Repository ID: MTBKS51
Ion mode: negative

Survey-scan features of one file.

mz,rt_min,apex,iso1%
911.697,16.90,3.8e1,-
921.649,16.90,3.6e1,-
946.689,16.90,2.7e1,-
483.338,16.90,2.6e1,-
925.222,16.90,2.5e1,-
1059.748,16.90,2.1e1,-
932.686,16.90,3.9e1,-
890.692,16.90,3.1e1,-
912.684,16.90,3.0e1,-
961.677,16.90,2.5e1,-
876.690,16.90,2.5e1,-
798.616,16.90,1.9e1,-
933.689,16.91,3.8e1,-
965.694,16.91,2.0e1,-
789.552,16.92,4.8e1,-
832.607,16.92,4.6e1,-
509.345,16.92,3.4e1,-
1007.710,16.92,3.3e1,-
920.670,16.92,3.3e1,-
137.889,16.92,1.4e1,-
926.675,16.93,5.3e1,-
958.730,16.93,3.6e1,-
914.674,16.93,3.5e1,-
959.710,16.93,3.3e1,-
395.263,16.93,2.9e1,-
791.631,16.93,2.3e1,-
325.186,16.93,2.2e1,-
293.175,16.93,2.1e1,-
264.169,16.93,2.0e1,-
1011.747,16.93,1.9e1,-
1078.788,16.94,4.7e1,-
945.692,16.94,4.2e1,-
882.631,16.94,3.3e1,-
884.684,16.94,3.2e1,-
468.334,16.94,3.0e1,-
994.695,16.94,2.2e1,-
809.643,16.94,1.5e1,-
932.702,16.95,4.1e1,-
695.536,16.95,3.1e1,-
833.599,16.95,3.0e1,-
806.627,16.95,2.8e1,-
979.728,16.95,2.2e1,-
653.483,16.95,2.1e1,-
1179.842,16.95,2.0e1,-
1094.782,16.95,1.5e1,-
200.856,16.95,5.1e1,-
135.895,16.95,4.3e1,-
1106.805,16.95,3.3e1,-
951.676,16.95,2.4e1,-
1120.813,16.95,2.0e1,-
1067.790,16.96,3.0e1,-
1038.755,16.96,2.4e1,-
655.515,16.97,4.7e1,-
926.224,16.97,1.9e1,-
611.456,16.97,1.6e1,-
939.682,16.98,3.8e1,-
509.335,16.98,3.7e1,54
1017.712,16.98,2.4e1,-
480.332,16.98,2.3e1,-
486.285,16.98,2.2e1,-
1148.815,16.98,1.6e1,-
944.700,16.99,3.2e1,-
349.243,17.00,3.7e1,-
747.603,17.00,3.5e1,-
841.640,17.00,1.5e1,-
1027.746,17.01,1.7e1,-
136.860,17.01,1.7e1,-
890.670,17.01,3.6e1,-
1005.707,17.01,3.0e1,-
219.845,17.01,1.9e1,-
615.509,17.01,1.7e1,-
485.283,17.02,4.4e1,-
803.583,17.02,3.8e1,-
949.667,17.02,2.9e1,-
957.708,17.03,5.9e1,-
681.510,17.03,4.8e1,-
406.271,17.03,4.3e1,-
817.602,17.03,3.5e1,-
999.768,17.03,3.0e1,-
938.680,17.03,2.0e1,-
696.501,17.03,1.4e1,-
831.605,17.04,5.5e1,-
1022.722,17.04,4.2e1,-
796.628,17.04,3.0e1,-
586.361,17.04,3.0e1,-
642.460,17.04,2.8e1,-
1041.743,17.04,2.1e1,-
987.722,17.04,1.4e1,-
590.213,17.05,3.6e1,-
1106.830,17.05,2.9e1,-
687.508,17.05,2.7e1,-
935.669,17.05,2.6e1,-
1061.784,17.05,2.4e1,-
1081.787,17.05,1.8e1,-
565.410,17.05,1.8e1,-
563.407,17.05,1.4e1,-
453.413,17.06,6.0e1,-
926.677,17.06,4.7e1,-
1091.765,17.06,4.7e1,-
993.729,17.06,3.5e1,-
1097.773,17.06,3.4e1,-
1038.763,17.06,2.6e1,-
1179.821,17.06,2.0e1,-
923.657,17.06,4.9e1,-
977.709,17.06,4.8e1,84
875.669,17.06,4.8e1,-
113.925,17.06,4.4e1,-
164.835,17.06,3.0e1,-
1133.781,17.06,2.6e1,-
1034.757,17.06,2.6e1,-
839.645,17.06,1.4e1,-
860.621,17.07,5.5e1,-
725.533,17.07,4.4e1,-
797.610,17.07,4.3e1,-
406.280,17.07,3.1e1,-
234.822,17.07,2.5e1,-
880.658,17.07,1.4e1,-
943.701,17.08,5.6e1,-
1005.728,17.08,3.9e1,-
914.685,17.08,3.5e1,-
884.666,17.08,3.2e1,-
809.623,17.08,2.9e1,-
144.923,17.09,4.9e1,-
627.469,17.09,4.6e1,-
848.626,17.09,3.6e1,-
905.679,17.09,3.0e1,-
927.689,17.10,5.4e1,-
101.932,17.10,5.2e1,-
872.664,17.10,4.3e1,-
667.511,17.10,3.2e1,-
909.674,17.10,3.0e1,-
611.469,17.10,2.4e1,-
1122.847,17.10,2.1e1,-
944.709,17.12,4.7e1,-
395.256,17.12,2.4e1,-
1119.834,17.12,2.2e1,-
820.599,17.12,2.0e1,-
113.926,17.12,4.3e1,-
912.688,17.12,3.7e1,-
956.722,17.12,3.3e1,-
649.250,17.12,2.7e1,-
1080.760,17.12,2.6e1,-
1006.721,17.12,2.5e1,-
1150.806,17.12,1.6e1,-
1021.737,17.13,6.0e1,-
581.252,17.13,3.9e1,-
649.239,17.13,3.6e1,-
727.500,17.13,3.6e1,-
791.632,17.13,2.7e1,-
793.625,17.13,2.3e1,-
236.820,17.13,1.6e1,-
959.695,17.14,3.9e1,-
936.663,17.14,1.9e1,-
1197.814,17.14,1.5e1,-
144.920,17.15,4.8e1,-
349.239,17.15,4.5e1,-
803.585,17.15,4.1e1,-
586.396,17.15,3.4e1,-
951.667,17.15,2.7e1,-
883.655,17.17,5.6e1,-
992.745,17.17,3.6e1,-
897.650,17.17,2.8e1,-
1041.753,17.17,2.0e1,-
599.368,17.17,5.7e1,-
1085.771,17.17,2.9e1,-
1061.767,17.17,2.6e1,-
1086.745,17.17,2.0e1,-
935.661,17.18,2.8e1,-
1149.852,17.18,2.5e1,-
628.439,17.18,2.3e1,-
1120.831,17.18,1.9e1,-
178.844,17.18,1.7e1,-
1020.733,17.19,4.0e1,-
672.522,17.20,5.9e1,-
913.679,17.20,5.8e1,-
860.646,17.20,5.5e1,-
773.589,17.20,5.2e1,-
1097.751,17.20,4.3e1,-
967.710,17.20,2.5e1,-
1134.836,17.20,2.0e1,-
1081.751,17.20,1.9e1,-
637.526,17.20,1.7e1,-
725.540,17.21,5.5e1,-
775.584,17.21,4.5e1,-
438.348,17.21,3.9e1,-
349.231,17.21,3.5e1,-
891.669,17.21,3.3e1,-
975.689,17.21,2.9e1,-
1096.773,17.21,2.0e1,-
629.430,17.21,1.9e1,-
928.688,17.22,3.5e1,-
953.681,17.22,2.7e1,-
720.563,17.22,2.6e1,-
939.665,17.23,4.3e1,-
1006.696,17.23,3.4e1,-
942.716,17.23,3.0e1,-
423.318,17.23,2.9e1,-
848.613,17.23,2.8e1,-
736.539,17.23,2.7e1,-
1093.792,17.23,2.6e1,-
